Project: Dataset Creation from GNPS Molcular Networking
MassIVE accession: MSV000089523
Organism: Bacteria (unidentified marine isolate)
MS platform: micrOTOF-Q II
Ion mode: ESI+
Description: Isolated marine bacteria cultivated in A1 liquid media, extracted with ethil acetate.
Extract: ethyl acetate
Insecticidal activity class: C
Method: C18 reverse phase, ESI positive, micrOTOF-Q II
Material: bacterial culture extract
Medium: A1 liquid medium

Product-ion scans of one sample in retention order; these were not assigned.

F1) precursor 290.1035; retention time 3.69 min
91.048	89
96.072	98
103.059	104
113.026	107
117.059	129
121.032	115
130.063	999
131.063	127
131.106	102
133.047	169
137.062	127
158.059	140
159.069	282
160.093	91
262.183	102
272.123	78
273.125	260
288.158	220

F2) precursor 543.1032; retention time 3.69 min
253.019	90
267.079	83
279.102	105
296.090	206
297.110	690
298.119	197
299.016	104
299.115	167
300.126	98
301.150	251
302.104	312
315.020	72
317.025	441
319.022	68
340.036	197
425.058	85
479.100	222
543.103	999

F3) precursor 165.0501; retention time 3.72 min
89.033	552
91.043	427
94.061	801
103.050	416
105.063	448
106.061	853
107.077	739
108.053	541
109.082	364
122.114	427
125.104	281
133.048	999

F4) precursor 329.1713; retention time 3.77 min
97.007	10
97.070	24
105.059	12
106.056	10
107.052	38
109.073	138
110.071	13
111.088	36
123.090	28
124.080	14
126.084	10
142.090	9
267.166	9
283.156	16
311.166	36
313.132	15
327.102	181
329.168	999

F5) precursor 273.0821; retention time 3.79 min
93.067	55
95.056	60
96.072	77
97.071	56
100.069	61
104.076	55
105.076	86
109.070	62
111.057	53
119.928	54
122.069	77
123.079	999
124.071	234
130.059	123
136.037	50
255.070	97
271.058	54
271.156	193

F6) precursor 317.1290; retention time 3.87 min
96.048	40
103.051	135
107.056	40
111.051	44
115.058	112
117.057	94
118.063	70
124.073	63
130.066	999
131.067	86
132.080	103
158.057	316
159.064	148
160.078	130
273.151	78
300.144	68
315.145	102
317.133	344

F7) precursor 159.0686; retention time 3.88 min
89.033	51
97.004	59
100.071	101
101.082	87
102.045	419
103.051	999
104.052	74
107.106	26
113.022	69
116.066	65
117.052	81
129.056	77
130.064	622
131.063	113
132.073	59
133.049	55
134.078	69
146.051	35

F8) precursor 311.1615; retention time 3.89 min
98.006	46
100.071	91
102.966	41
107.050	73
108.065	28
113.034	32
122.071	55
123.075	145
124.071	43
130.061	30
136.056	30
263.086	37
269.018	84
287.025	40
293.163	999
294.166	211
309.134	51
311.164	529

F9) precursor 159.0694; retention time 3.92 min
100.014	72
100.072	23
101.032	22
102.042	229
103.051	526
104.054	88
106.985	20
109.055	22
110.088	24
115.062	29
118.063	26
120.054	22
125.056	27
128.050	63
129.051	26
130.064	999
131.070	85
159.068	219

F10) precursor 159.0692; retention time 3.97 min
102.045	203
103.052	505
104.049	32
115.049	24
128.054	49
129.047	22
130.064	999
131.068	113
159.071	74

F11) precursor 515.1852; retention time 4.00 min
251.778	47
260.072	41
267.081	111
267.718	38
268.113	48
269.093	999
270.108	93
271.117	85
274.028	37
280.130	38
283.077	39
288.103	65
303.011	43
305.060	59
317.127	645
318.135	112
323.860	37
369.747	52

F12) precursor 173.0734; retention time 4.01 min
94.063	133
96.087	130
97.049	160
102.046	310
103.052	999
104.059	130
106.060	136
113.026	205
115.046	116
126.090	122
129.061	180
130.064	841
131.061	97
132.052	166
134.061	108
145.080	89
154.063	125
155.073	66

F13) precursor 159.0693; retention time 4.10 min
102.043	191
103.052	397
128.049	34
129.055	73
130.065	999
131.070	86
159.069	97

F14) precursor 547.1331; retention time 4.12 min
269.084	276
271.137	92
280.132	68
286.137	87
298.110	63
300.124	80
301.031	74
301.139	122
302.119	111
303.147	66
304.102	116
317.125	999
318.127	75
319.040	126
320.132	71
403.345	63
545.184	71
547.130	321

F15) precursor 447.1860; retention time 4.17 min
108.059	55
110.067	218
111.041	57
118.070	55
120.048	45
135.096	46
213.164	48
278.106	70
287.008	60
296.105	46
304.068	77
310.159	54
319.034	76
410.136	48
428.326	58
429.178	372
430.184	72
447.188	999

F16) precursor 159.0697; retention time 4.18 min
102.045	185
103.052	496
104.055	44
128.048	63
129.053	82
130.064	999
131.067	110
146.064	20

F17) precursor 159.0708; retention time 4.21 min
102.043	178
103.052	336
104.055	27
120.052	21
128.049	65
129.055	57
130.064	999
131.069	96
159.069	99

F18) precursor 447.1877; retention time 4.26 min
97.038	15
107.040	21
110.069	96
111.071	18
116.077	18
120.068	27
135.051	18
254.106	54
262.113	17
277.109	44
278.123	27
292.085	14
320.084	24
429.172	175
430.197	53
444.716	18
445.178	32
447.190	999

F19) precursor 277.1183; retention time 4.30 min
91.052	129
105.058	67
107.051	993
108.052	76
109.058	87
114.052	109
115.052	67
118.055	54
119.053	236
121.030	115
123.072	62
128.041	58
129.066	62
130.061	136
131.066	87
136.074	342
260.111	62
277.121	999

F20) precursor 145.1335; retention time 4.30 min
97.999	143
98.092	120
104.047	191
105.057	104
112.032	146
113.028	999
114.034	133
114.142	58
114.915	29
126.037	522
130.071	156
131.055	133
132.076	107

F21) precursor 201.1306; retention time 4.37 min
94.069	68
95.063	54
96.070	83
98.080	70
100.073	118
103.050	91
107.053	74
108.070	75
110.083	56
115.050	56
121.076	142
123.078	999
124.081	115
128.062	60
128.114	106
130.064	98
131.058	48
143.074	90

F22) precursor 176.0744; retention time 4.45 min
102.045	116
103.051	598
104.054	86
106.061	26
129.055	34
130.063	999
131.066	130
133.058	27
158.061	70

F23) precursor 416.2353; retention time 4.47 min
105.057	626
120.048	706
130.078	504
153.103	575
154.084	615
158.055	605
268.083	484
270.143	888
277.124	818
301.159	514
355.003	514
357.178	575
369.213	888
387.165	999
397.198	818
398.342	555
400.158	706
414.214	807

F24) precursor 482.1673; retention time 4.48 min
110.064	320
257.114	304
282.058	310
283.147	640
289.355	320
292.098	282
297.114	391
300.079	489
318.078	353
322.118	396
335.154	369
357.053	337
395.079	554
419.141	299
450.240	304
451.165	472
452.147	999
480.188	559

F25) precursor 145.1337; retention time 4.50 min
99.022	107
102.044	152
104.045	144
112.018	999
112.096	41
112.936	37
113.028	736
114.029	189
115.058	152
116.095	66
126.039	173
127.047	177

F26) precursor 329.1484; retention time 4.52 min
107.040	96
108.040	149
109.073	169
113.032	153
114.051	105
118.060	138
121.074	101
123.092	98
130.063	130
169.099	93
266.135	96
267.165	273
282.130	105
311.160	999
312.149	164
314.066	90
321.079	96
327.150	96

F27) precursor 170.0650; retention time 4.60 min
93.071	305
95.085	407
99.016	333
100.078	611
108.052	999
109.053	611
110.053	148
111.014	481
113.051	370
115.050	435
121.074	268
123.087	786
126.049	481
130.093	426
136.021	148
139.045	759

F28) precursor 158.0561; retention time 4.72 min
98.990	70
102.043	591
103.051	694
104.059	76
105.057	57
110.079	65
116.141	21
128.051	48
129.053	123
129.949	26
130.063	999
130.156	29
131.066	250

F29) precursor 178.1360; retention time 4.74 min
93.050	92
94.058	76
103.052	404
104.054	95
106.064	113
107.067	154
108.079	262
109.077	194
118.063	106
120.073	76
121.072	333
123.090	106
130.065	999
131.067	306
133.077	88
135.090	231
158.064	102
178.134	702

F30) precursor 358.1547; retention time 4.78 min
95.056	183
107.051	183
111.049	132
125.067	145
126.978	135
130.068	999
135.065	183
156.085	141
159.067	132
224.969	135
264.089	148
268.118	154
271.050	212
321.047	154
324.062	135
339.128	135
340.171	157
341.117	148

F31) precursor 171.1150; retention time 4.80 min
94.066	170
96.079	99
98.092	999
99.098	118
100.069	361
106.077	104
108.078	156
108.875	82
110.055	90
110.122	38
117.056	99
124.074	131
125.016	90
126.088	246
127.086	96
128.047	96
130.067	120
139.867	79

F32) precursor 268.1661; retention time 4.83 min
95.072	407
96.047	237
98.050	221
103.043	278
106.055	221
107.065	319
115.063	227
117.059	355
123.080	216
125.072	422
127.072	221
130.054	268
132.070	293
140.066	258
204.039	201
226.161	211
266.127	283
268.165	999

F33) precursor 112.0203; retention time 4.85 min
98.811	999

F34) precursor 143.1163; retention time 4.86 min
87.024	234
94.991	217
112.028	999
113.022	554
114.025	291
114.138	97
115.845	86
117.067	143
126.032	217

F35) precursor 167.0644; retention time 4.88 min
92.973	200
95.053	333
95.982	383
98.050	216
100.011	383
103.056	341
105.038	999
106.043	341
107.058	400
107.986	341
108.069	341
110.002	941
111.084	400
117.061	333
121.056	266
133.076	291
138.099	200
165.138	358

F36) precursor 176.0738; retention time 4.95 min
102.042	94
103.052	445
104.054	56
128.045	33
129.050	33
130.064	999
131.068	124
158.060	86

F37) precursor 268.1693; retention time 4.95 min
104.066	138
105.067	109
107.046	219
112.062	124
115.053	230
121.090	117
125.071	279
130.063	155
138.096	148
141.971	117
142.065	131
154.063	184
155.062	113
169.079	236
209.122	159
251.096	194
266.122	117
268.169	999

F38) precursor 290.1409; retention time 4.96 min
94.052	473
96.039	859
98.055	591
100.074	569
103.056	999
104.038	462
109.086	559
111.053	462
113.018	569
115.055	462
123.085	494
132.044	462
144.076	537
271.152	451
274.126	516
275.106	569
286.829	494
288.087	473

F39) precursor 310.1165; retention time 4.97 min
107.045	63
111.053	96
112.019	999
119.034	136
122.063	60
123.074	64
125.124	60
130.058	268
136.060	173
137.000	72
146.065	73
270.096	53
279.101	54
290.228	63
292.105	90
293.078	74
294.144	72
308.119	101

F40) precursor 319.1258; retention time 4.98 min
103.051	102
112.027	40
114.010	50
117.053	38
130.062	97
131.066	69
158.055	60
256.104	40
261.124	61
265.099	75
288.124	50
299.098	157
300.129	66
301.123	224
302.125	113
303.145	72
317.125	127
319.130	999

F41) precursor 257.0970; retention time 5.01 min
96.073	247
102.092	477
106.067	247
108.051	241
109.077	344
110.055	299
113.103	304
115.051	539
120.046	247
123.070	586
128.069	218
130.066	999
133.103	230
143.077	276
148.086	224
158.064	247
198.110	258
206.055	258

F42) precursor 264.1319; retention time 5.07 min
63.035	154
91.049	164
92.048	154
97.070	124
104.050	247
105.027	144
108.044	147
110.049	124
117.050	130
118.061	147
119.058	164
121.006	120
122.068	277
123.075	999
128.063	144
137.075	147
160.091	117
262.137	281

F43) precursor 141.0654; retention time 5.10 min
94.037	379
108.057	558
110.025	999
110.113	116

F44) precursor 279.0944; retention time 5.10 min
103.055	295
106.053	288
108.046	257
110.061	465
115.054	999
116.048	201
130.070	763
131.054	284
132.062	465
139.081	166
149.026	323
158.062	246
163.055	177
261.074	538
262.105	399
263.083	430
264.063	406
277.112	278

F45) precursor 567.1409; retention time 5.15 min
267.000	613
280.014	999
281.015	487
284.010	320
298.019	293
308.042	284
310.034	647
310.146	909
311.039	661
312.074	410
321.058	282
328.045	257
329.151	250
330.039	271
353.057	510
370.058	609
450.082	322
468.087	800

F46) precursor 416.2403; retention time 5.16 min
110.058	107
113.073	32
118.074	30
122.028	28
130.064	62
146.056	34
162.048	51
270.185	32
271.165	30
289.178	42
296.123	30
315.032	40
339.120	29
382.139	29
397.155	37
400.163	49
414.144	42
416.235	999

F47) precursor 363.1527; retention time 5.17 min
85.068	28
98.053	29
107.052	28
109.069	32
113.076	26
133.076	31
142.058	28
299.125	42
301.146	33
318.135	37
319.139	31
326.150	40
335.151	61
345.151	150
346.156	40
347.148	39
361.160	103
363.154	999

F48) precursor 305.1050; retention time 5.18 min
96.045	43
97.008	70
107.055	83
110.071	40
112.028	41
115.052	41
122.070	41
123.078	111
125.071	42
130.063	42
146.056	46
277.111	214
278.115	105
285.113	39
287.136	62
288.078	38
303.138	57
305.106	999

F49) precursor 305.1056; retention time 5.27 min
96.052	25
97.010	23
109.024	21
111.028	42
122.072	50
123.075	127
124.082	25
156.042	22
275.136	23
277.112	376
278.111	65
279.114	42
285.110	48
286.142	27
287.144	44
288.100	32
289.115	29
305.108	999

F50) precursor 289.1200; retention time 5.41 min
91.050	28
95.057	22
103.051	22
104.047	33
115.058	57
117.042	18
118.062	18
120.075	19
123.079	70
127.036	20
130.067	46
182.082	71
253.099	49
270.084	35
271.106	298
272.106	141
287.146	294
289.120	999

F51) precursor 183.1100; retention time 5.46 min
91.050	228
92.052	164
94.061	418
95.048	482
96.066	186
99.040	173
104.044	209
107.061	999
109.089	565
112.032	206
119.068	222
120.067	370
122.083	363
123.089	475
132.068	170
136.070	196
137.090	244
138.089	167

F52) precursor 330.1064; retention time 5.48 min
103.043	69
105.068	78
110.068	241
123.075	323
124.089	127
130.064	999
131.071	72
158.060	407
271.063	69
281.105	112
283.110	64
288.042	74
293.158	98
296.098	90
311.139	189
313.112	113
314.107	111
328.164	162

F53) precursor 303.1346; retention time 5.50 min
98.060	20
109.071	25
115.052	105
116.042	25
123.083	49
125.065	23
130.071	40
195.094	23
267.118	25
277.107	86
284.107	43
285.122	999
286.127	233
287.127	48
301.141	38
303.132	573

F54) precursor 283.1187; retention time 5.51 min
95.082	45
103.049	48
105.066	48
106.057	53
115.063	55
122.062	64
130.060	227
131.073	61
134.095	61
137.038	49
152.031	48
189.039	49
263.095	188
264.048	76
265.277	56
267.099	124
268.095	53
281.105	999

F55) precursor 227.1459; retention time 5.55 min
91.046	128
93.050	113
94.063	164
97.033	105
98.049	153
100.073	130
103.076	159
105.066	97
107.059	230
108.063	117
110.056	189
114.088	999
115.038	117
119.065	113
120.076	97
125.075	233
130.061	174
135.095	117

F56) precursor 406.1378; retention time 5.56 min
107.044	93
111.039	101
112.044	54
119.043	46
123.079	56
124.039	52
130.064	78
261.131	45
263.082	48
278.088	530
279.087	54
288.074	148
296.097	999
297.107	147
375.187	55
386.212	83
389.136	77
404.166	204

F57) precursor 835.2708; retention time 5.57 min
316.025	126
333.060	386
334.048	248
336.059	144
351.031	91
356.066	144
357.072	142
374.077	130
375.069	114
397.103	126
429.039	122
429.158	112
431.083	156
462.072	104
575.156	424
576.154	999
577.154	609
578.147	130

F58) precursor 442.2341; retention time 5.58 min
107.046	708
108.068	381
154.080	999
161.092	413
261.124	545
270.145	522
272.145	295
312.690	232
318.168	309
325.087	241
333.059	232
347.122	272
397.199	726
414.231	976
415.226	390
424.184	726
427.195	245
440.190	236

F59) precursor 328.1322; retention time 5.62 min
103.050	212
105.054	176
107.051	423
110.064	110
122.071	180
129.058	598
130.064	999
131.062	139
133.052	579
158.057	134
210.118	67
293.093	81
299.139	121
300.128	90
309.133	205
311.158	107
312.132	74
326.155	301

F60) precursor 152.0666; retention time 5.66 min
94.058	304
95.053	287
105.057	304
106.080	182
108.048	999
109.080	565
109.989	165
115.075	504
119.009	330
133.109	339
135.093	704
